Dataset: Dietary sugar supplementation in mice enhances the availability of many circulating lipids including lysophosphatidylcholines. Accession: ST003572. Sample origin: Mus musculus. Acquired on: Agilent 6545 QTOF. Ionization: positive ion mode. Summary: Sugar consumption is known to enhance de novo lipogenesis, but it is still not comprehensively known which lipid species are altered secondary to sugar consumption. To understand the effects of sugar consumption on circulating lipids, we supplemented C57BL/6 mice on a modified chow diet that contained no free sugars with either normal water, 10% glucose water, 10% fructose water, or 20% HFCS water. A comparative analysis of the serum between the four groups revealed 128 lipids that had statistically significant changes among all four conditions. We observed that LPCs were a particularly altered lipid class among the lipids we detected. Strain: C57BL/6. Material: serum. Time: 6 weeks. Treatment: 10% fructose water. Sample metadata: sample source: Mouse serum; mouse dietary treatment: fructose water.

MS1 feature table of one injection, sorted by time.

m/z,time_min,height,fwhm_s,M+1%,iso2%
380.3,5.89,4.0e2,7,-,-
549.4,5.89,3.1e2,6,-,-
1342.7,5.93,3.3e2,10,-,-
501.4,5.93,3.2e2,6,-,-
439.4,5.93,5.6e2,28,-,-
936.6,5.93,4.1e2,5,-,-
336.3,5.94,4.5e2,6,-,-
468.4,5.95,7.9e2,7,-,-
395.4,5.95,3.3e2,9,-,-
464.4,5.96,4.6e2,26,-,-
515.4,5.96,3.2e2,10,-,-
283.3,5.97,1.4e3,8,-,-
377.3,5.99,7.5e2,26,-,-
338.4,5.99,5.5e2,15,-,-
511.4,5.99,4.1e2,7,-,-
390.9,5.99,3.1e2,5,-,-
908.6,5.99,2.9e2,5,-,-
462.8,6.01,3.7e2,6,-,-
438.4,6.02,1.7e3,11,-,-
510.4,6.02,1.4e3,8,-,-
394.4,6.03,1.1e3,24,-,-
310.3,6.04,1.5e3,14,-,-
616.5,6.04,2.9e2,11,-,-
328.4,6.05,1.3e3,14,29,-
672.4,6.07,3.2e2,3,-,-
281.2,6.07,3.1e2,8,-,-
424.4,6.08,9.4e2,6,-,-
257.3,6.08,2.9e2,9,-,-
407.3,6.10,3.0e2,3,-,-
321.2,6.12,6.0e2,8,-,-
311.4,6.12,3.6e2,8,-,-
484.4,6.12,4.0e2,12,-,-
748.8,6.15,9.2e2,8,-,-
666.4,6.15,4.1e2,4,-,-
440.4,6.16,3.4e2,4,-,-
363.3,6.17,5.5e2,7,-,-
390.9,6.17,3.6e2,11,-,-
333.3,6.18,5.3e2,23,-,-
380.3,6.19,8.4e2,7,-,-
522.4,6.20,3.5e2,3,-,-
908.6,6.22,3.1e2,9,-,-
336.3,6.24,1.9e3,10,32,-
376.3,6.24,8.1e2,10,-,-
455.5,6.24,2.8e2,6,-,-
441.4,6.25,7.9e2,8,-,-
350.3,6.26,5.1e2,24,-,-
1100.8,6.26,4.5e2,56,-,-
748.8,6.27,9.9e2,4,-,-
702.5,6.27,5.0e2,14,-,-
434.8,6.27,3.5e2,17,-,-
515.4,6.27,3.4e2,12,-,-
283.3,6.28,1.5e3,20,-,-
298.3,6.28,5.3e2,6,-,-
508.4,6.29,5.1e2,8,-,-
936.6,6.29,3.6e2,7,-,-
1342.7,6.29,3.5e2,5,-,-
319.3,6.30,7.5e2,6,-,-
588.8,6.31,3.4e2,14,-,-
748.8,6.33,8.7e2,3,-,-
615.5,6.34,5.1e2,12,61,-
358.4,6.35,5.6e2,7,-,-
658.5,6.36,8.0e2,15,60,-
592.3,6.37,2.9e2,2,-,-
577.3,6.38,1.4e3,7,-,-
506.2,6.39,7.8e2,8,-,-
892.5,6.39,3.3e2,22,-,-
433.2,6.40,1.8e3,8,22,-
321.2,6.40,7.6e2,7,-,-
1298.7,6.40,3.9e2,42,-,-
952.6,6.40,3.2e2,4,-,-
836.8,6.40,2.9e2,4,-,-
489.2,6.41,1.2e3,6,26,-
430.4,6.41,9.6e2,8,-,-
1320.7,6.41,4.6e2,145,-,-
511.2,6.41,5.6e2,7,-,-
390.9,6.41,2.8e2,7,-,-
275.3,6.43,5.3e2,4,-,-
281.3,6.43,3.2e2,5,-,-
820.5,6.44,3.3e2,8,-,-
307.3,6.45,3.8e2,5,-,-
786.8,6.45,3.2e2,4,-,-
748.8,6.46,9.1e2,13,-,-
636.4,6.46,4.3e2,12,-,-
214.9,6.46,3.9e2,7,-,-
722.5,6.46,2.9e2,5,-,-
540.4,6.46,2.8e2,9,-,-
588.8,6.47,2.9e2,8,-,-
257.3,6.48,3.8e2,8,-,-
614.5,6.49,1.2e3,14,-,-
353.3,6.49,5.6e2,7,-,-
776.5,6.49,3.0e2,3,-,-
1144.7,6.50,5.4e2,152,-,-
902.8,6.50,2.8e2,6,-,-
453.4,6.51,6.7e2,12,-,-
570.5,6.51,1.3e3,14,42,29
335.3,6.51,5.7e2,9,-,-
352.3,6.52,1.8e3,9,-,-
439.4,6.52,1.2e3,11,37,-
770.8,6.52,1.0e3,201,-,-
528.4,6.52,3.9e2,21,-,-
